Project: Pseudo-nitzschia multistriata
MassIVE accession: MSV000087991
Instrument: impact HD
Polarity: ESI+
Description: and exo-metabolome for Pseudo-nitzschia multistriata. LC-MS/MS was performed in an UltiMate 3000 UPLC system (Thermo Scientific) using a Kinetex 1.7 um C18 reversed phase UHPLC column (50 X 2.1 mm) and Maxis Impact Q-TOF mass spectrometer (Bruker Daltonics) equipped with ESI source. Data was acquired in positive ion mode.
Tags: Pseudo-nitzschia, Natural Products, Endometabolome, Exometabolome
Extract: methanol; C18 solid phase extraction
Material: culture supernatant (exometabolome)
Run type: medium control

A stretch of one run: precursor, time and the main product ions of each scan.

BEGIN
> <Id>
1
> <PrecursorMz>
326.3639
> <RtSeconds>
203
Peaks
95.0428 (1%)
98.9428 (2%)
104.9929 (2%)
105.0291 (2%)
107.0447 (1%)
109.0621 (2%)
111.0050 (2%)
135.0813 (1%)
153.0218 (5%)
161.1005 (1%)
184.1773 (3%)
186.1938 (25%)
187.1983 (4%)
191.0810 (3%)
209.0921 (17%)
210.0960 (2%)
237.0905 (4%)
326.3641 (100%)
END

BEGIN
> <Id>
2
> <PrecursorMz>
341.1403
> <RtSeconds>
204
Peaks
95.0425 (22%)
104.9918 (25%)
105.0294 (100%)
107.0460 (13%)
109.0608 (22%)
123.0438 (14%)
135.0815 (12%)
202.0534 (12%)
203.0571 (17%)
204.0652 (17%)
209.0917 (23%)
217.0771 (22%)
218.0465 (27%)
219.0541 (17%)
219.0933 (15%)
232.0671 (13%)
245.0738 (30%)
280.1060 (12%)
END

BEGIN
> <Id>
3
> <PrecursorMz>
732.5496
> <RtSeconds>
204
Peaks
117.0526 (23%)
147.0471 (100%)
148.0506 (16%)
175.1038 (28%)
184.0473 (24%)
233.1526 (7%)
270.2956 (7%)
317.1941 (10%)
327.1976 (14%)
361.2261 (7%)
371.1056 (58%)
372.1086 (28%)
381.1353 (34%)
385.2354 (9%)
387.2023 (9%)
397.1294 (13%)
729.4265 (7%)
730.4326 (12%)
END

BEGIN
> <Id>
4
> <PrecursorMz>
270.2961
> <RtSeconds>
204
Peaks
79.0090 (45%)
81.0234 (48%)
83.0394 (55%)
93.0267 (44%)
95.0425 (88%)
105.0292 (60%)
107.0455 (78%)
109.0247 (63%)
109.0615 (63%)
119.0466 (73%)
121.0641 (100%)
123.0412 (51%)
123.0783 (51%)
131.0497 (46%)
135.0802 (49%)
149.0989 (58%)
242.1348 (90%)
270.2970 (58%)
END

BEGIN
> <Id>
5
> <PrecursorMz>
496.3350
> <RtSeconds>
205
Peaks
86.0517 (4%)
104.0661 (22%)
124.9631 (5%)
184.0456 (100%)
185.0492 (7%)
258.0903 (3%)
313.2574 (4%)
478.3233 (4%)
496.3354 (11%)
END

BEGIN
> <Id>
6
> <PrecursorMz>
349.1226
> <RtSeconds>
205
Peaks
85.0561 (6%)
93.0252 (5%)
107.0455 (5%)
117.0312 (5%)
119.0477 (32%)
121.0652 (5%)
123.0424 (5%)
131.0481 (5%)
135.0820 (8%)
147.0471 (100%)
147.0842 (6%)
148.0493 (10%)
159.0857 (7%)
187.0844 (13%)
290.1484 (8%)
305.1769 (11%)
347.2137 (5%)
347.2415 (5%)
END

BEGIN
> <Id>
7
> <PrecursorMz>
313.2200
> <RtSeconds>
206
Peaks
81.0246 (25%)
93.0268 (19%)
95.0434 (43%)
105.0298 (22%)
107.0454 (20%)
109.0613 (74%)
121.0639 (35%)
123.0788 (22%)
133.0647 (33%)
135.0809 (26%)
137.0606 (71%)
149.0983 (39%)
151.0784 (19%)
173.1015 (18%)
187.0828 (29%)
203.1534 (23%)
279.2144 (29%)
313.2209 (100%)
END

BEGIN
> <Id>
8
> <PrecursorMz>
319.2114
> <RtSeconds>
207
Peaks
95.0424 (38%)
107.0449 (35%)
109.0612 (38%)
121.0640 (30%)
131.0498 (45%)
145.0674 (33%)
147.0833 (73%)
149.0989 (41%)
159.0857 (29%)
161.1023 (31%)
165.0970 (39%)
171.0863 (39%)
173.1021 (43%)
229.1722 (34%)
231.1881 (45%)
255.1902 (100%)
273.2029 (59%)
319.2111 (76%)
END

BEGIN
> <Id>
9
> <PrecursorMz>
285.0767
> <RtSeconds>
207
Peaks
212.0054 (7%)
213.0123 (45%)
226.0188 (7%)
228.0010 (12%)
229.0089 (48%)
230.0141 (7%)
241.0101 (52%)
241.0457 (83%)
242.0159 (12%)
242.0487 (17%)
243.0466 (5%)
255.0276 (11%)
256.0341 (31%)
257.0434 (100%)
258.0465 (14%)
269.0417 (6%)
283.0621 (35%)
285.0766 (79%)
END

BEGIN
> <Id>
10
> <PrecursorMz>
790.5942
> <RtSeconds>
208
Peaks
89.0160 (20%)
102.9977 (13%)
115.0373 (14%)
117.0527 (100%)
133.0509 (44%)
147.0484 (11%)
157.0901 (13%)
175.1037 (73%)
177.0836 (24%)
233.1644 (54%)
235.1062 (11%)
277.1979 (63%)
291.1974 (16%)
319.2115 (13%)
327.1999 (11%)
787.4307 (29%)
788.4280 (17%)
790.5923 (23%)
END

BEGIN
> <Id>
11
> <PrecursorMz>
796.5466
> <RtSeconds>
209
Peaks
86.9999 (14%)
89.0156 (42%)
121.0269 (14%)
131.0344 (15%)
133.0504 (100%)
147.0468 (15%)
165.0599 (22%)
177.0827 (45%)
233.1672 (59%)
234.1705 (12%)
259.1861 (12%)
277.1984 (95%)
278.2008 (22%)
321.2262 (15%)
779.5173 (10%)
793.5341 (32%)
794.5341 (17%)
796.5479 (68%)
END

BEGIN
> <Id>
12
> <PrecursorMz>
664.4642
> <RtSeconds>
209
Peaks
89.0158 (39%)
121.0271 (22%)
133.0502 (86%)
147.0468 (19%)
165.0603 (27%)
177.0835 (38%)
209.0923 (12%)
221.1147 (9%)
233.1678 (74%)
234.1713 (13%)
259.1859 (9%)
277.1982 (100%)
278.2021 (20%)
321.2279 (14%)
535.3087 (10%)
647.4373 (26%)
648.4416 (10%)
664.4646 (33%)
END

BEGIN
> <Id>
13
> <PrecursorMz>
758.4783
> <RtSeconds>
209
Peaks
135.0459 (2%)
149.0637 (1%)
157.0698 (2%)
158.0491 (2%)
177.0618 (2%)
239.1138 (1%)
241.0836 (2%)
285.0764 (3%)
349.0842 (3%)
370.2506 (2%)
375.2027 (13%)
376.2086 (2%)
405.2576 (1%)
407.1389 (1%)
419.2332 (3%)
420.2343 (2%)
662.4736 (1%)
758.4791 (100%)
END

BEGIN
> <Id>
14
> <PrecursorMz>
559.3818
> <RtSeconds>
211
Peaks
89.0152 (40%)
111.0402 (25%)
113.0184 (24%)
121.0266 (61%)
123.0441 (21%)
133.0521 (64%)
147.0481 (34%)
159.0849 (26%)
163.0434 (20%)
165.0609 (34%)
177.0959 (28%)
209.0915 (24%)
225.0882 (40%)
233.1696 (100%)
277.2007 (75%)
361.2214 (25%)
557.3629 (20%)
559.3776 (82%)
END

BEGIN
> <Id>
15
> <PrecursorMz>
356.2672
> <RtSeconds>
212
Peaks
89.0155 (11%)
91.0106 (4%)
93.0266 (11%)
95.0069 (5%)
103.0127 (5%)
105.0016 (3%)
109.0609 (2%)
121.0270 (100%)
122.0305 (10%)
133.0503 (8%)
139.0402 (3%)
147.0475 (6%)
165.0603 (44%)
166.0636 (4%)
227.1046 (19%)
233.1667 (8%)
311.2772 (4%)
END

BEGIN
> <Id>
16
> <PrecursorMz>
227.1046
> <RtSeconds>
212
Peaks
76.9909 (18%)
91.0098 (36%)
93.0262 (35%)
95.0059 (70%)
97.0234 (7%)
103.0129 (40%)
105.0033 (57%)
107.0460 (6%)
109.0625 (7%)
119.0472 (6%)
121.0270 (100%)
124.9785 (6%)
146.0689 (5%)
153.0626 (7%)
157.0686 (13%)
181.0701 (7%)
181.9576 (6%)
191.0607 (7%)
END

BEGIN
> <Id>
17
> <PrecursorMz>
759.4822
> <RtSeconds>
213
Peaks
321.1294 (5%)
361.2229 (100%)
362.2270 (23%)
363.2300 (3%)
421.2240 (39%)
422.2276 (7%)
757.4766 (3%)
END

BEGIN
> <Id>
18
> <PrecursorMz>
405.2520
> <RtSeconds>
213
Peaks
95.0429 (1%)
105.0281 (1%)
107.0452 (2%)
113.0203 (1%)
133.0665 (1%)
137.0614 (1%)
142.0261 (1%)
147.0835 (1%)
161.0660 (1%)
169.0488 (2%)
182.0229 (5%)
197.0477 (21%)
198.0514 (2%)
199.0444 (1%)
201.0655 (2%)
293.1211 (3%)
403.2371 (2%)
405.2522 (100%)
END

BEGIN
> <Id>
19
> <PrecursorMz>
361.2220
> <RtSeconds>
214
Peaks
93.0271 (2%)
95.0442 (3%)
104.9936 (2%)
109.0587 (2%)
110.9685 (7%)
119.0470 (4%)
128.9818 (63%)
129.9846 (4%)
138.9676 (11%)
147.0840 (2%)
156.9805 (4%)
161.0658 (2%)
173.1044 (2%)
185.0527 (13%)
211.1226 (2%)
249.0894 (4%)
359.2255 (4%)
361.2236 (100%)
END

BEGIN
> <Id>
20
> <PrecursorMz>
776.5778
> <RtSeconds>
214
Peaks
89.0156 (44%)
90.0193 (4%)
131.0356 (7%)
133.0505 (100%)
134.0542 (9%)
175.0684 (6%)
177.0834 (52%)
178.0860 (4%)
221.1147 (10%)
265.1457 (5%)
283.1592 (4%)
361.2239 (9%)
383.1932 (9%)
421.2266 (7%)
591.3578 (27%)
592.3677 (7%)
773.4506 (5%)
776.5794 (22%)
END

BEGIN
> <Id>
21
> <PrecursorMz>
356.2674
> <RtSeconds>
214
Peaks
89.0154 (12%)
91.0099 (11%)
93.0269 (22%)
95.0424 (15%)
109.0615 (15%)
119.0464 (12%)
121.0273 (100%)
121.0629 (13%)
133.0536 (13%)
135.0814 (15%)
139.0414 (10%)
145.0696 (12%)
151.0797 (11%)
153.0949 (18%)
155.0528 (12%)
165.0601 (46%)
227.1047 (27%)
311.2771 (24%)
END

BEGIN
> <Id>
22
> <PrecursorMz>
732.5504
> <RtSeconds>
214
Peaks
86.9987 (5%)
89.0158 (43%)
131.0349 (6%)
133.0500 (100%)
134.0545 (10%)
175.0677 (6%)
177.0829 (48%)
221.1154 (11%)
265.1436 (5%)
361.2221 (18%)
369.2157 (8%)
375.2093 (6%)
383.1962 (8%)
547.3286 (36%)
548.3350 (7%)
729.4247 (4%)
729.4518 (4%)
732.5483 (14%)
END

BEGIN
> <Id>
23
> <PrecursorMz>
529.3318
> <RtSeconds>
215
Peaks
89.0158 (12%)
102.9975 (24%)
121.0274 (10%)
123.0413 (13%)
133.0497 (28%)
149.0638 (29%)
165.0611 (10%)
211.1053 (24%)
227.1785 (61%)
228.1818 (15%)
233.1685 (16%)
357.1771 (22%)
363.1503 (52%)
381.2495 (29%)
457.3058 (18%)
473.3389 (23%)
527.3174 (85%)
529.3307 (100%)
END

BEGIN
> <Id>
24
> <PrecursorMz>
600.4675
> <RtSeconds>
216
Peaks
85.0563 (3%)
89.0155 (44%)
133.0501 (100%)
134.0539 (5%)
175.0677 (3%)
177.0833 (43%)
178.0866 (4%)
221.1143 (10%)
239.1261 (3%)
265.2330 (4%)
283.2453 (4%)
309.1764 (3%)
327.1886 (4%)
371.2150 (6%)
415.2447 (30%)
416.2456 (7%)
597.3790 (4%)
600.4661 (6%)
END

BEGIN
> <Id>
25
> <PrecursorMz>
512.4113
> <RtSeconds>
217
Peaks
71.0371 (3%)
85.0573 (3%)
89.0158 (59%)
107.0293 (3%)
109.0621 (4%)
133.0502 (100%)
134.0540 (8%)
147.0478 (4%)
153.0573 (3%)
177.0838 (36%)
178.0887 (5%)
221.1141 (6%)
239.1268 (5%)
283.1574 (11%)
327.1872 (39%)
328.1901 (9%)
509.3311 (8%)
510.2875 (5%)
END

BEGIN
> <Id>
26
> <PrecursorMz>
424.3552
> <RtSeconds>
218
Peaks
85.0557 (23%)
89.0158 (75%)
95.0420 (12%)
121.0277 (13%)
121.0627 (18%)
127.0380 (13%)
131.0508 (16%)
133.0504 (100%)
148.9894 (14%)
151.0653 (19%)
159.0852 (22%)
177.0816 (26%)
239.1277 (56%)
267.0658 (12%)
322.2983 (14%)
324.3083 (17%)
421.2791 (26%)
422.2737 (27%)
END

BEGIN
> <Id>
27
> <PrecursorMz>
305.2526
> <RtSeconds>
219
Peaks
105.0280 (28%)
109.0621 (24%)
119.0484 (33%)
121.0623 (33%)
123.0795 (26%)
133.0285 (33%)
133.0648 (25%)
135.0811 (23%)
143.0493 (22%)
145.0667 (29%)
149.0988 (20%)
157.0677 (21%)
159.0856 (30%)
187.1209 (35%)
229.1334 (20%)
286.1988 (100%)
287.2096 (19%)
303.2133 (23%)
END

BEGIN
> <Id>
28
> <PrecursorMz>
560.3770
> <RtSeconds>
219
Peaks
86.9996 (4%)
117.0162 (100%)
118.0194 (5%)
121.0271 (16%)
133.0504 (4%)
135.0450 (6%)
147.0475 (10%)
149.0624 (5%)
161.0502 (12%)
165.0603 (15%)
201.0656 (5%)
209.0937 (6%)
233.1672 (44%)
234.1714 (8%)
277.1978 (42%)
278.2002 (8%)
321.2275 (4%)
560.3779 (17%)
END

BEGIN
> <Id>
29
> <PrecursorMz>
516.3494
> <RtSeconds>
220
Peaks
87.0000 (3%)
89.0163 (3%)
117.0161 (100%)
118.0209 (6%)
121.0268 (17%)
135.0448 (5%)
147.0474 (11%)
149.0636 (4%)
161.0496 (10%)
163.0809 (3%)
165.0609 (18%)
209.0919 (6%)
233.1676 (38%)
234.1716 (7%)
277.1980 (27%)
278.2012 (6%)
387.1897 (4%)
516.3511 (8%)
END

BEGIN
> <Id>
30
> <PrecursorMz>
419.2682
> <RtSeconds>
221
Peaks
105.0269 (4%)
119.0468 (5%)
121.0638 (4%)
123.0786 (5%)
125.0619 (3%)
133.0618 (5%)
135.0825 (4%)
148.9885 (11%)
173.1038 (3%)
177.1340 (6%)
189.1376 (6%)
259.2239 (4%)
373.2727 (6%)
374.2371 (7%)
383.2618 (5%)
402.2327 (8%)
417.2804 (7%)
419.2688 (100%)
END

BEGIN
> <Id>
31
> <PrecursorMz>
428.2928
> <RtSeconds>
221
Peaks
86.9997 (6%)
117.0161 (100%)
118.0193 (5%)
121.0270 (25%)
133.0293 (5%)
135.0450 (10%)
147.0466 (7%)
149.0633 (5%)
153.0584 (3%)
161.0509 (3%)
165.0603 (16%)
177.0620 (3%)
179.0776 (4%)
221.0936 (3%)
233.1680 (21%)
234.1719 (4%)
277.1985 (11%)
299.1331 (9%)
END

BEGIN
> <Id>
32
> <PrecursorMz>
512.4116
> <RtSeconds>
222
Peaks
86.0521 (7%)
89.0154 (57%)
104.0660 (32%)
124.9636 (4%)
133.0500 (100%)
134.0535 (9%)
144.0136 (46%)
177.0840 (41%)
184.0450 (30%)
221.1183 (5%)
239.1270 (9%)
283.1560 (5%)
327.1871 (31%)
328.1898 (6%)
418.2652 (4%)
495.3789 (3%)
510.3196 (3%)
510.3900 (14%)
END

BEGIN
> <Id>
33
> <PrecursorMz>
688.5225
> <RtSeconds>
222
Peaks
87.0008 (8%)
89.0155 (36%)
115.0425 (6%)
117.0501 (6%)
133.0508 (57%)
134.0545 (7%)
151.0638 (6%)
177.0841 (26%)
255.1009 (7%)
257.2273 (7%)
265.1429 (6%)
323.2285 (6%)
341.2570 (16%)
345.1933 (6%)
389.2217 (100%)
390.2221 (18%)
685.4049 (6%)
686.4052 (10%)
END

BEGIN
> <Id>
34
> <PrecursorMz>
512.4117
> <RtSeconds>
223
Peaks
85.0562 (17%)
86.0519 (11%)
89.0156 (75%)
97.0578 (6%)
104.0659 (72%)
117.0527 (6%)
124.9627 (18%)
133.0505 (100%)
134.0542 (9%)
169.1656 (12%)
177.0822 (38%)
184.0453 (58%)
213.1956 (7%)
257.2260 (6%)
283.1591 (7%)
327.1873 (6%)
495.3849 (8%)
510.3878 (39%)
END

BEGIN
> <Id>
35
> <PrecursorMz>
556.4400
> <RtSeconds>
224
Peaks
89.0145 (42%)
91.0098 (13%)
133.0504 (52%)
144.0166 (16%)
147.0463 (11%)
147.0829 (12%)
149.0634 (12%)
177.0840 (11%)
201.0658 (18%)
227.1770 (100%)
228.1810 (21%)
237.1274 (34%)
261.2019 (10%)
383.1983 (30%)
407.2645 (19%)
542.4878 (16%)
553.3353 (51%)
554.3388 (27%)
END

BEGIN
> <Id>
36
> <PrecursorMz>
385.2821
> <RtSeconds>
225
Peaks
81.0242 (1%)
95.0430 (1%)
109.0272 (1%)
109.0612 (1%)
117.0165 (2%)
121.0637 (1%)
131.0491 (1%)
133.0652 (1%)
135.0457 (1%)
139.0411 (1%)
149.0639 (2%)
159.0830 (1%)
163.0448 (3%)
177.0994 (1%)
219.1145 (16%)
220.1163 (2%)
383.2665 (2%)
385.2825 (100%)
END

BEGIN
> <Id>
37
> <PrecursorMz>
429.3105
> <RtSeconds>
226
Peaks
95.0425 (3%)
107.0456 (3%)
117.0163 (5%)
120.0165 (3%)
121.0271 (3%)
123.0411 (3%)
133.0654 (3%)
135.0826 (2%)
145.0650 (2%)
147.0832 (3%)
167.0758 (2%)
183.1146 (2%)
187.0804 (2%)
227.0683 (2%)
233.1687 (3%)
397.2809 (3%)
427.2589 (100%)
429.3107 (78%)
END

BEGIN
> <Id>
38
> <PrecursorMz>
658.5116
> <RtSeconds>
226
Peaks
86.9993 (4%)
89.0156 (51%)
117.0515 (3%)
131.0341 (4%)
133.0503 (100%)
134.0541 (8%)
175.0666 (3%)
177.0833 (48%)
178.0859 (3%)
221.1160 (8%)
265.1439 (3%)
283.1573 (3%)
327.1871 (3%)
415.2421 (5%)
459.2756 (31%)
460.2777 (7%)
655.3647 (3%)
658.5115 (9%)
END

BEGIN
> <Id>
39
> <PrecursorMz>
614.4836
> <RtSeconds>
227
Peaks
86.9992 (4%)
89.0155 (50%)
107.0306 (2%)
117.0522 (3%)
133.0504 (100%)
134.0529 (7%)
177.0833 (45%)
178.0867 (4%)
221.1157 (9%)
239.1285 (4%)
269.0809 (3%)
283.1573 (2%)
327.1879 (5%)
371.2160 (7%)
415.2449 (34%)
416.2479 (7%)
481.2002 (4%)
614.4847 (6%)
END

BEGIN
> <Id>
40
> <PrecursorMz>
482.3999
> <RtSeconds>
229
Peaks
89.0156 (79%)
90.0192 (4%)
107.0295 (3%)
133.0503 (100%)
134.0536 (7%)
151.0641 (3%)
177.0832 (32%)
178.0872 (3%)
195.0964 (8%)
239.1272 (10%)
283.1578 (46%)
284.1618 (7%)
END

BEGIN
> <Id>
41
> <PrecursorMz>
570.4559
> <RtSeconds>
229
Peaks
85.0553 (7%)
87.0011 (4%)
89.0156 (60%)
107.0295 (7%)
117.0514 (6%)
133.0504 (100%)
134.0526 (8%)
177.0828 (41%)
183.1832 (8%)
221.1147 (11%)
265.1421 (5%)
269.0809 (5%)
283.1565 (6%)
327.1885 (7%)
371.2173 (25%)
553.4264 (6%)
567.3538 (13%)
568.3494 (8%)
END

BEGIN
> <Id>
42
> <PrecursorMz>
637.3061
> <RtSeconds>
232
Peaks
147.0833 (8%)
239.0248 (5%)
295.0931 (3%)
337.0101 (33%)
338.0139 (4%)
393.0764 (39%)
394.0797 (7%)
469.1114 (8%)
470.1150 (2%)
525.1761 (41%)
526.1793 (11%)
527.1806 (2%)
581.2411 (100%)
582.2445 (34%)
583.2480 (6%)
637.3054 (27%)
END

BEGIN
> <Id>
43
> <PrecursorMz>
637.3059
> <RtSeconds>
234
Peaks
147.0835 (10%)
210.0618 (6%)
309.1154 (8%)
337.0108 (43%)
365.1817 (6%)
393.0769 (51%)
394.0778 (7%)
469.1125 (11%)
473.1765 (23%)
525.1777 (46%)
526.1806 (12%)
581.2419 (100%)
582.2450 (33%)
583.2480 (6%)
633.4550 (7%)
634.4593 (65%)
635.4626 (20%)
637.3066 (25%)
END

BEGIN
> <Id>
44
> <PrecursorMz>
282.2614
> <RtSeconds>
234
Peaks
81.0242 (24%)
83.0404 (47%)
86.0157 (17%)
93.0270 (39%)
95.0424 (37%)
97.0228 (42%)
97.0592 (37%)
100.0337 (20%)
107.0453 (24%)
111.0419 (24%)
114.0510 (21%)
121.0629 (35%)
125.0587 (17%)
133.0299 (100%)
135.0807 (46%)
149.1003 (22%)
240.2460 (17%)
282.2610 (28%)
END

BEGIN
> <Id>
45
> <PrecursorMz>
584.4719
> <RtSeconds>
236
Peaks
89.0156 (62%)
131.0358 (3%)
133.0501 (100%)
134.0545 (7%)
177.0828 (47%)
178.0858 (4%)
197.1991 (7%)
221.1122 (6%)
239.1279 (4%)
283.1572 (6%)
285.2628 (5%)
327.1859 (9%)
368.3474 (3%)
371.2166 (31%)
372.2216 (5%)
567.4418 (12%)
581.3540 (3%)
584.4722 (4%)
END

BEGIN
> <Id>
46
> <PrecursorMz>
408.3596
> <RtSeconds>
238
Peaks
85.0552 (3%)
89.0156 (100%)
90.0185 (3%)
107.0300 (10%)
133.0502 (86%)
134.0531 (5%)
151.0640 (52%)
152.0670 (3%)
177.0826 (16%)
178.0889 (2%)
195.0964 (70%)
196.0996 (7%)
END

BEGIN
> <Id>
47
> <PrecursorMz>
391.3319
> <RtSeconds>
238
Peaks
85.0549 (9%)
86.9987 (5%)
89.0158 (100%)
103.0338 (7%)
107.0302 (9%)
121.0624 (4%)
127.0368 (4%)
133.0516 (74%)
134.0551 (5%)
141.1275 (4%)
151.0640 (16%)
163.0483 (4%)
177.0848 (8%)
195.0955 (64%)
196.0971 (8%)
251.0258 (6%)
372.2268 (4%)
389.2265 (16%)
END

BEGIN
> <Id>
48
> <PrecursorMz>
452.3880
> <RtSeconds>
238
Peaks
71.0367 (7%)
85.0564 (12%)
89.0156 (76%)
90.0197 (4%)
97.0591 (5%)
107.0289 (4%)
123.0430 (3%)
133.0503 (100%)
134.0547 (3%)
151.0633 (13%)
177.0833 (18%)
195.0959 (7%)
197.1979 (3%)
239.1266 (39%)
240.1288 (4%)
285.2608 (4%)
435.3604 (6%)
449.2779 (3%)
END

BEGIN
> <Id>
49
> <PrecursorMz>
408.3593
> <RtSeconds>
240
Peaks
85.0568 (28%)
89.0155 (100%)
91.0107 (7%)
93.0273 (9%)
97.0591 (8%)
109.0599 (9%)
119.0499 (8%)
121.0659 (9%)
133.0500 (74%)
147.0840 (9%)
149.0984 (10%)
151.0654 (39%)
177.0817 (16%)
179.0370 (8%)
195.0968 (54%)
323.1786 (7%)
406.2249 (6%)
406.3347 (7%)
END

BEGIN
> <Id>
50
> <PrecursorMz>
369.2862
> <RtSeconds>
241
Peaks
81.0250 (1%)
109.0611 (1%)
111.0376 (1%)
119.0491 (1%)
123.0412 (1%)
137.0621 (1%)
179.0791 (1%)
200.2130 (2%)
237.0907 (1%)
243.1530 (1%)
268.9557 (1%)
284.9896 (1%)
297.2289 (2%)
310.2913 (1%)
324.3141 (1%)
367.2141 (1%)
367.2718 (2%)
369.2862 (100%)
END

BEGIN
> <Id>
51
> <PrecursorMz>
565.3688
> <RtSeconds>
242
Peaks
109.0621 (3%)
111.0417 (2%)
119.0458 (2%)
123.0443 (4%)
125.0590 (2%)
133.0646 (3%)
151.0786 (11%)
153.0580 (31%)
154.0622 (3%)
175.0834 (3%)
193.0961 (8%)
211.1085 (35%)
212.1123 (4%)
282.2636 (2%)
283.2465 (10%)
284.2468 (2%)
563.3562 (14%)
565.3682 (100%)
END

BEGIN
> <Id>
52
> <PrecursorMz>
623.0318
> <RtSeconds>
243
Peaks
283.2466 (7%)
287.9302 (4%)
289.9253 (4%)
331.9390 (9%)
351.9463 (6%)
393.9613 (20%)
413.9654 (12%)
415.9633 (10%)
455.9789 (17%)
457.9786 (5%)
475.9875 (21%)
477.9822 (38%)
478.9833 (5%)
540.0027 (100%)
541.0038 (11%)
558.0153 (32%)
621.3746 (5%)
623.0325 (100%)
END

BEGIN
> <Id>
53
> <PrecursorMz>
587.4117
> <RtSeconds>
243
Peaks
103.0326 (2%)
119.0499 (5%)
123.0429 (2%)
144.0133 (2%)
175.0843 (2%)
269.1183 (4%)
283.2458 (2%)
284.2489 (3%)
285.2560 (2%)
321.1711 (6%)
361.2206 (4%)
362.2280 (2%)
363.2200 (23%)
364.2258 (3%)
558.0184 (4%)
584.3611 (5%)
585.3712 (17%)
587.4114 (100%)
END

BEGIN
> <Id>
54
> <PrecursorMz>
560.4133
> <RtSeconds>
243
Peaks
115.0371 (14%)
123.0449 (13%)
133.0520 (12%)
142.0880 (13%)
143.0912 (12%)
144.0119 (10%)
160.1014 (15%)
165.0590 (14%)
179.0794 (10%)
193.0945 (12%)
361.2261 (10%)
413.3150 (46%)
425.2074 (55%)
426.2067 (14%)
527.3876 (10%)
557.3986 (49%)
558.3524 (27%)
560.4181 (100%)
END

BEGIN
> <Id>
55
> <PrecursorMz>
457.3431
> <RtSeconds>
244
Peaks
455.3282 (100%)
457.3410 (20%)
END

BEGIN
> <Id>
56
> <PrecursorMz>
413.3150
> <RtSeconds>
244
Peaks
95.0457 (1%)
109.0238 (1%)
109.0606 (1%)
123.0786 (1%)
133.0661 (1%)
144.0140 (1%)
197.1073 (1%)
231.0996 (1%)
253.0832 (1%)
364.1685 (1%)
397.1542 (2%)
398.1553 (1%)
410.4622 (1%)
411.2991 (27%)
413.3151 (100%)
END

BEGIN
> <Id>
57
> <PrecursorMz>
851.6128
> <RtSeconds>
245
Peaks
173.1249 (1%)
174.1277 (1%)
411.2982 (1%)
848.6378 (1%)
849.5150 (1%)
849.5988 (3%)
851.6119 (100%)
END

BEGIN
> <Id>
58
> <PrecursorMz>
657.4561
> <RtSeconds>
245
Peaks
95.0426 (1%)
97.0210 (1%)
101.0176 (2%)
115.0367 (17%)
117.0165 (1%)
123.0411 (1%)
133.0492 (2%)
183.1457 (7%)
195.0844 (1%)
229.1196 (2%)
309.2632 (3%)
310.2665 (2%)
311.2677 (1%)
343.1169 (1%)
361.2225 (1%)
654.4160 (1%)
655.4207 (6%)
657.4549 (100%)
END

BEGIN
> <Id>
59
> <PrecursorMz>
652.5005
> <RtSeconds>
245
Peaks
89.0156 (4%)
115.0472 (5%)
123.0416 (4%)
133.0506 (4%)
147.0831 (3%)
177.0816 (3%)
235.0518 (4%)
263.0507 (11%)
264.0542 (4%)
309.2639 (100%)
310.2668 (22%)
353.2887 (4%)
377.3043 (5%)
637.3204 (3%)
649.4104 (10%)
649.4742 (6%)
649.5499 (3%)
650.4175 (8%)
END

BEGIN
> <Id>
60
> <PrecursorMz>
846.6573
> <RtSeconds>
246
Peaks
115.0352 (7%)
115.0725 (46%)
117.0539 (20%)
137.0595 (5%)
173.1235 (100%)
174.1258 (9%)
175.1043 (9%)
177.0830 (5%)
184.0458 (6%)
231.1731 (17%)
232.1748 (7%)
233.1587 (7%)
289.2176 (8%)
437.3147 (15%)
707.4606 (5%)
843.5172 (6%)
844.5376 (10%)
846.6560 (9%)
END
